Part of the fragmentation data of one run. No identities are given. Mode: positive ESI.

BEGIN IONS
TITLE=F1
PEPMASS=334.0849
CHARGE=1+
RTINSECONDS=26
109.0286 5
137.0233 6
158.9738 10
210.9914 5
229.0020 6
245.0391 23
246.0426 22
252.0303 7
270.0425 70
271.0439 6
288.0530 82
289.0289 13
289.0570 5
290.0323 12
293.0585 100
294.0629 10
311.0689 29
334.0856 6
END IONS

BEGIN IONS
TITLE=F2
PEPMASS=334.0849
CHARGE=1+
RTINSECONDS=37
109.0285 8
158.9738 10
176.9844 5
252.0307 9
270.0424 72
271.0473 5
288.0530 86
289.0583 6
293.0583 100
293.9828 4
294.0394 5
294.0626 7
311.0690 30
334.0855 8
END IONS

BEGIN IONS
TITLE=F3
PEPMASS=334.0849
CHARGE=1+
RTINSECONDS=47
158.9740 11
176.9845 5
225.0213 4
252.0315 7
270.0423 77
271.0511 4
288.0529 86
289.0611 7
293.0584 100
294.0369 15
311.0690 31
334.0838 6
END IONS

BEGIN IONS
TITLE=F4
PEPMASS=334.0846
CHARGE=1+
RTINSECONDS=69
158.9740 9
176.9845 5
252.0308 6
270.0424 70
271.0479 5
288.0530 79
289.0592 6
293.0583 100
294.0404 5
294.0629 6
311.0694 27
334.0848 5
END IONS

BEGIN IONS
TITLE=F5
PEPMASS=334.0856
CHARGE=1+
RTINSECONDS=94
121.1012 5
158.9740 9
176.9848 4
225.0215 5
252.0312 5
270.0424 65
271.0498 5
288.0530 78
289.0584 7
293.0583 100
294.0374 15
311.0687 31
334.0864 6
END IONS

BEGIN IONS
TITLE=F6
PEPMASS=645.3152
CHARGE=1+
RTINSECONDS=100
223.0649 6
241.0751 29
259.0857 28
277.0952 4
389.1636 100
390.1659 14
407.1745 59
408.1774 7
425.1846 20
426.1866 5
443.1952 27
444.1987 5
END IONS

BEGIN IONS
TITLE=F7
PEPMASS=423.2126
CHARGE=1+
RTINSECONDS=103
147.0491 7
185.1175 13
221.0770 24
223.0942 66
224.0967 8
239.0360 8
255.0312 20
257.0461 37
273.0424 25
274.0498 11
275.0521 8
297.0770 8
335.0940 15
389.1631 7
403.1201 46
405.1349 100
406.1369 18
421.1302 38
END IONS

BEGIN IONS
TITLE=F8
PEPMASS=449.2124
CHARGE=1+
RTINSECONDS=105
62.9819 6
149.0964 6
229.0813 21
247.0918 100
248.0947 8
265.0553 14
413.1438 14
431.1547 15
END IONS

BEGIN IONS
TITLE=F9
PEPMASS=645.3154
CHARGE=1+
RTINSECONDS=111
223.0643 5
241.0751 22
259.0859 26
389.1635 100
390.1666 14
407.1745 59
408.1767 11
425.1851 27
443.1955 35
END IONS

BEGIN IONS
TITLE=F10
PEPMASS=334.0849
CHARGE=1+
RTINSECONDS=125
158.9739 9
176.9843 4
225.0206 5
252.0314 7
270.0423 69
271.0495 4
288.0529 81
289.0612 5
293.0583 100
294.0381 18
311.0689 28
334.0866 6
END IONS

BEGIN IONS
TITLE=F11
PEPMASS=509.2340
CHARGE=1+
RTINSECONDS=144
221.0783 14
249.1071 100
250.1104 5
281.1338 7
311.1438 24
END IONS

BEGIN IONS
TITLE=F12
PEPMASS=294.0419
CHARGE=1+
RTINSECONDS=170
166.9787 8
184.9897 25
203.0004 10
208.0057 29
226.0163 9
228.9795 6
229.0858 10
235.0600 6
251.9954 10
253.0160 18
257.0811 37
258.0845 9
270.0063 6
271.0265 65
275.0917 13
289.0370 84
290.0403 6
294.0424 100
END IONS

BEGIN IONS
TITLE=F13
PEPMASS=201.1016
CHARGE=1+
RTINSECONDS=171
96.0888 4
108.0888 8
136.0838 6
139.0388 5
140.0422 9
157.0495 45
158.0529 100
159.0543 22
164.0787 6
182.0893 22
201.1012 19
END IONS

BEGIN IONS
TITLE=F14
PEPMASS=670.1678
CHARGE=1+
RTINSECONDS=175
310.0109 13
401.0292 38
402.0328 5
431.0400 7
443.0763 100
444.0802 17
450.0969 5
473.0864 12
490.0898 16
670.1682 25
END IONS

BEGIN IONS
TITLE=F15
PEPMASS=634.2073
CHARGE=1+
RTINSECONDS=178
270.0186 4
273.0644 5
364.0599 4
379.0473 18
404.0919 4
408.0505 12
422.1023 6
435.1345 6
436.1181 9
449.1123 4
450.0971 100
451.1002 13
END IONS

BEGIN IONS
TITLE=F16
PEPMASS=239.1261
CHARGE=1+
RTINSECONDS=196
153.0911 10
157.0496 12
163.0728 19
181.0860 8
198.1126 100
199.0965 21
199.1158 6
END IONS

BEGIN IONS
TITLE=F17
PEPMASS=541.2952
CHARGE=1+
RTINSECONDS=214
151.0728 32
163.0727 24
165.0884 75
177.0884 87
195.0990 84
207.0990 100
227.1249 10
239.1252 21
253.1405 5
271.1512 6
283.1514 50
284.1533 4
301.1618 16
315.1784 7
END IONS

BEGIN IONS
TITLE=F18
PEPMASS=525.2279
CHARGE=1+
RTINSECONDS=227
327.1481 10
337.1596 100
338.1625 8
345.1588 6
463.1913 69
464.1940 8
480.1566 7
495.2176 50
496.2203 7
END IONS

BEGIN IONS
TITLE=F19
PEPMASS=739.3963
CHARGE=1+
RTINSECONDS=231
274.1416 4
292.1520 12
337.1595 23
363.1891 100
364.1923 11
END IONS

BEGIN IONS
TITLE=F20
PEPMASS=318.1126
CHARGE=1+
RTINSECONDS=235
254.0697 13
272.0807 100
273.0841 7
290.0912 28
295.0964 14
END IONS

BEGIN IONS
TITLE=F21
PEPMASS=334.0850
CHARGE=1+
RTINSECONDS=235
158.9740 7
163.0727 4
252.0309 6
270.0423 65
271.0451 4
288.0530 67
289.0558 5
293.0582 100
293.1725 6
294.0615 9
311.0688 21
334.0849 15
END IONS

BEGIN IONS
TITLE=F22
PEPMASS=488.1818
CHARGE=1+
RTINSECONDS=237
120.0835 9
130.0680 27
136.0421 7
144.0836 34
154.0527 10
170.0630 9
244.1121 9
267.0904 12
272.0810 12
335.1391 29
336.0040 17
345.0162 8
392.0666 100
442.1756 9
446.1835 7
448.1292 82
470.1683 16
488.1784 53
END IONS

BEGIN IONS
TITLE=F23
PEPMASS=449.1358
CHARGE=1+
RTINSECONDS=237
180.1020 8
270.0427 5
278.9826 4
288.0533 5
336.0038 26
336.0525 9
337.0070 6
337.1201 4
345.0166 12
350.0553 5
374.0559 7
389.1157 7
392.0665 100
393.0696 33
407.1263 7
413.1156 6
431.1257 21
449.1355 93
END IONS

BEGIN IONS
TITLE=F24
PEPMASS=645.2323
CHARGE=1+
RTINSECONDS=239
336.0039 16
345.0164 7
374.0558 5
392.0665 100
393.0693 10
448.1291 92
449.1324 11
END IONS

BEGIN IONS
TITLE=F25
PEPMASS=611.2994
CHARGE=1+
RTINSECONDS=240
173.0543 9
205.0813 9
249.1069 51
261.1072 34
291.1185 9
293.1333 33
325.1595 14
337.1594 95
338.1621 10
367.1700 33
369.1854 29
487.2247 16
519.2511 100
520.2518 13
549.2628 21
551.2770 43
552.2830 7
581.2910 9
END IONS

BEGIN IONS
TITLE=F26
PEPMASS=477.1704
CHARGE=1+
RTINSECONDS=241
249.1073 6
261.1071 18
309.1069 5
341.1331 31
415.1336 100
416.1363 12
END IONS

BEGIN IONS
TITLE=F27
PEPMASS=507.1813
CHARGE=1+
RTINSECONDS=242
177.0884 6
207.0991 5
261.1071 100
262.1099 5
323.1438 7
383.1074 29
415.1336 69
416.1365 7
445.1441 23
459.1598 21
END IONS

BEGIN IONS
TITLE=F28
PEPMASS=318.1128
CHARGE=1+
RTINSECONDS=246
151.0728 11
165.0884 8
254.0698 12
272.0807 100
273.0841 6
287.0888 5
290.0911 27
295.0965 15
END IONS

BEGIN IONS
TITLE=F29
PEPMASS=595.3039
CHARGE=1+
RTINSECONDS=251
177.0883 4
249.1071 33
337.1594 100
338.1622 8
369.1855 45
397.1804 15
595.3044 28
END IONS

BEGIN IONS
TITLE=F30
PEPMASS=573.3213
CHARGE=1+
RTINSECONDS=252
163.0727 9
165.0883 11
177.0883 82
195.0991 18
200.0708 7
207.0989 100
208.1023 5
239.1252 7
253.1411 6
269.1354 6
283.1514 67
284.1542 5
301.1618 22
315.1776 11
END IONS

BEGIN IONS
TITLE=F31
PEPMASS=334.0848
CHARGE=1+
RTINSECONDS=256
86.0964 4
158.9739 8
176.9846 5
252.0309 6
270.0424 61
271.0459 5
288.0529 64
289.0566 5
293.0583 100
293.1721 10
294.0638 9
311.0689 23
334.0847 26
END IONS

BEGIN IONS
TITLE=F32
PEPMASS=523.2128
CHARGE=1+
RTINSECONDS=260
261.1072 51
337.1595 100
338.1620 8
461.1753 84
462.1778 9
END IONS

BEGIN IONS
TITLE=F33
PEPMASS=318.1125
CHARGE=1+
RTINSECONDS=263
134.0965 21
163.0729 6
253.0164 5
254.0697 12
271.0265 4
272.0807 100
273.0843 7
276.0317 12
277.0349 9
277.0848 5
290.0912 29
295.0964 22
END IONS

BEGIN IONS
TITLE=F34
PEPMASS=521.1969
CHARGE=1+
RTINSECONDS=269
177.0883 24
207.0988 19
221.0421 6
261.1070 42
337.1592 67
338.1620 5
385.1593 9
459.1595 100
460.1621 11
491.1858 13
END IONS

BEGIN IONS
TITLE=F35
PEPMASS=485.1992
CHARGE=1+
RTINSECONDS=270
109.0284 12
137.0233 7
163.0726 100
167.0338 7
177.0883 71
207.0989 35
255.0987 8
299.0887 14
301.1045 5
329.0991 57
330.1022 5
331.1145 13
347.1096 20
361.1253 36
391.1359 50
392.1385 6
405.1515 17
409.1466 7
END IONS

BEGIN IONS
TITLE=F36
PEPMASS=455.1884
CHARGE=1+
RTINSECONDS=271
109.0284 13
151.0727 8
163.0726 95
165.0883 31
177.0883 17
179.1041 6
195.0990 24
197.1172 17
243.0991 9
287.0886 13
301.1043 14
317.0990 42
331.1147 50
349.1253 8
361.1252 100
362.1281 12
379.1360 15
455.1893 25
END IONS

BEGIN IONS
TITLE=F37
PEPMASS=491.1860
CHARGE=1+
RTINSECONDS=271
207.0993 3
261.1071 5
293.1333 35
309.1069 9
325.1596 12
337.1593 44
338.1630 4
341.1329 4
373.1593 3
385.1599 10
393.0692 7
399.1384 5
417.1855 68
418.1887 8
429.1484 8
449.1324 7
491.1861 100
END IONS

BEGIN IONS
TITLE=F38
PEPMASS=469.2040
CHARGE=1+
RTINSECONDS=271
109.0285 13
163.0727 100
164.0769 6
165.0884 14
177.0884 27
178.0925 5
179.1044 6
207.0988 5
255.0986 7
301.1044 17
313.1435 6
331.1148 55
332.1168 6
349.1252 7
361.1254 92
362.1282 12
379.1357 8
429.0862 5
END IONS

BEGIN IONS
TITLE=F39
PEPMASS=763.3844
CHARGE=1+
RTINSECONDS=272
343.1508 4
381.1856 11
413.2116 7
443.2227 100
444.2258 12
END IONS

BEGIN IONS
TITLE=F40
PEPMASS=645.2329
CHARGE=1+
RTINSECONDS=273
336.0040 15
345.0164 6
374.0555 4
392.0663 96
393.0689 10
448.1289 100
449.1317 14
END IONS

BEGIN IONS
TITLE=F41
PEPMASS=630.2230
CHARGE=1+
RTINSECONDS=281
335.0084 17
347.0815 11
377.0549 7
391.0710 30
392.0732 14
433.1180 100
434.1205 13
448.1287 8
END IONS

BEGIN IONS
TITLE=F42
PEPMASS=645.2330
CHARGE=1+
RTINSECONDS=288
336.0036 16
345.0164 6
374.0561 4
392.0661 100
393.0691 11
448.1287 100
449.1318 13
END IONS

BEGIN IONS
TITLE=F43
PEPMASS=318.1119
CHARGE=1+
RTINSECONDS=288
163.1117 4
168.9946 6
187.0054 5
210.0213 11
212.9846 5
236.0003 9
237.0202 5
254.0695 10
255.0314 31
272.0807 82
273.0420 31
273.0845 4
276.0525 5
277.0861 4
278.0475 100
290.0914 21
295.0965 20
296.0580 9
END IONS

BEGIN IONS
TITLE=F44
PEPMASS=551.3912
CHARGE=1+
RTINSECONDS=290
163.0725 1
165.0886 1
177.0885 2
195.0989 1
207.0986 2
261.1071 1
291.1168 1
364.2542 1
367.1703 2
369.1964 1
387.2044 1
489.1672 2
491.2223 1
521.2010 1
533.3834 1
551.3918 100
END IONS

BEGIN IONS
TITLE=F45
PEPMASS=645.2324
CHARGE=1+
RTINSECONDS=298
336.0037 15
345.0167 5
392.0663 91
393.0692 10
448.1289 100
449.1318 12
END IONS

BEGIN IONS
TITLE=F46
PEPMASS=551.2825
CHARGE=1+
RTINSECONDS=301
337.1594 9
489.2433 100
490.2461 15
END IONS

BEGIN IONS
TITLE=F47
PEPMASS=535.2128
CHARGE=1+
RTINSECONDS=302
177.0883 24
207.0989 25
283.1516 8
337.1594 100
338.1622 6
461.2128 9
535.2126 67
END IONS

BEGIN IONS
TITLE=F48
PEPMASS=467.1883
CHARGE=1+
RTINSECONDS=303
109.0285 19
137.0234 8
163.0727 64
167.0340 7
177.0883 100
193.0860 12
207.0989 33
255.0988 9
288.2038 8
299.0886 13
306.2145 7
329.0992 60
331.1146 7
343.1147 22
361.1253 29
373.1252 23
375.1411 14
405.1513 44
END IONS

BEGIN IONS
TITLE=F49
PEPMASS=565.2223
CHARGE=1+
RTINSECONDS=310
177.0883 33
207.0989 33
283.1514 10
305.1331 6
337.1593 13
367.1697 100
368.1725 8
491.2229 7
503.2249 6
547.3607 35
565.2243 72
END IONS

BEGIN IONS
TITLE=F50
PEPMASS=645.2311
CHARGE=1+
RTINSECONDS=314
325.1256 5
336.0040 17
345.0161 6
392.0664 96
393.0693 9
448.1290 100
449.1322 14
483.2199 10
487.1783 7
END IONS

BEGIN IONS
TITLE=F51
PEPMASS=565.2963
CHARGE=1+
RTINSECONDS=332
177.0883 3
207.0990 5
337.1596 2
381.1859 4
529.3502 19
530.3535 3
533.2696 3
546.3476 2
547.3611 36
548.3646 4
565.2941 100
END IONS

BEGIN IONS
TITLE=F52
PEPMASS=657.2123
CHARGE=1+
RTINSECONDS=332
163.0727 21
177.0884 67
207.0990 41
221.0422 21
255.0989 11
261.1072 62
293.1334 9
321.1283 8
329.0992 21
331.1510 8
337.1596 6
375.1413 7
385.1597 35
405.1514 14
459.1598 100
460.1637 12
583.2127 10
657.2122 86
END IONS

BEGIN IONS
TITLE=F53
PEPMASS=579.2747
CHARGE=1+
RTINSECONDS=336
163.0726 4
177.0884 69
201.0523 45
203.0680 13
207.0989 95
208.1020 4
219.0628 4
253.1409 4
261.1073 4
283.1514 27
307.1488 12
337.1593 43
339.1750 4
383.2015 5
485.2118 83
486.2147 12
547.2485 10
579.2745 100
END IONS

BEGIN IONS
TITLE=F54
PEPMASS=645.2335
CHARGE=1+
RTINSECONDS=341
336.0039 17
345.0163 7
392.0664 99
393.0694 10
448.1289 100
449.1321 12
END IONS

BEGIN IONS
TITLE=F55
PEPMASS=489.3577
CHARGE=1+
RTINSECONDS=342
107.0855 4
125.0961 11
336.0039 21
345.0164 9
350.0554 4
374.0562 5
392.0664 100
393.0692 15
427.2090 5
448.1290 86
449.1322 17
END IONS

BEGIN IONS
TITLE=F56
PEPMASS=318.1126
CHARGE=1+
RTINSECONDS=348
60.0447 42
81.0701 5
95.0854 5
121.1014 4
179.0337 4
197.0448 12
246.0886 13
254.0690 11
257.1546 10
272.0807 100
273.0853 7
277.0869 6
282.2798 7
290.0911 29
295.0965 28
300.2894 9
301.1433 16
318.1148 7
END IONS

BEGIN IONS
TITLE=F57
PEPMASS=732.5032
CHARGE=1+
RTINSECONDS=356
60.0447 52
282.2792 16
300.2896 19
318.3001 100
319.3035 11
END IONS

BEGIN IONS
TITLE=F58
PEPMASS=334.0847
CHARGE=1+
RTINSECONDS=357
105.0335 6
137.0963 6
149.0598 30
150.0632 24
158.9739 9
176.9844 4
243.1745 7
252.0310 7
270.0424 60
271.0467 5
288.0530 69
289.0572 4
293.0583 100
294.0657 8
311.0689 25
316.2270 8
334.0846 46
END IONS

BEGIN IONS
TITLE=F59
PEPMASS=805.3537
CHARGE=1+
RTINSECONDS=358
177.0883 49
207.0989 62
221.0420 5
253.1408 11
261.1070 18
283.1513 28
301.1617 6
337.1593 100
338.1623 9
369.1854 29
459.1596 33
607.3032 35
608.3056 6
805.3538 7
END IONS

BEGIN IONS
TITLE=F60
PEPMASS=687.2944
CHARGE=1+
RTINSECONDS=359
121.1012 6
167.1067 14
177.0883 13
197.1173 30
207.0989 11
337.1597 7
489.2432 100
490.2461 13
521.2694 7
613.2950 7
687.2945 94
END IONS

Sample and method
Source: Alternaria
Mass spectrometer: Q Exactive
Study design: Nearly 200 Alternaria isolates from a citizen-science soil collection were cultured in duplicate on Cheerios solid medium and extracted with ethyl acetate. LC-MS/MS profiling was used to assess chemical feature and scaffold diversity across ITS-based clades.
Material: fungal culture extract
Extract: ethyl acetate
Time: 3 weeks
Method: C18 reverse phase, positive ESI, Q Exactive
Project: Chemical and Genetic Fungal Diversity
MassIVE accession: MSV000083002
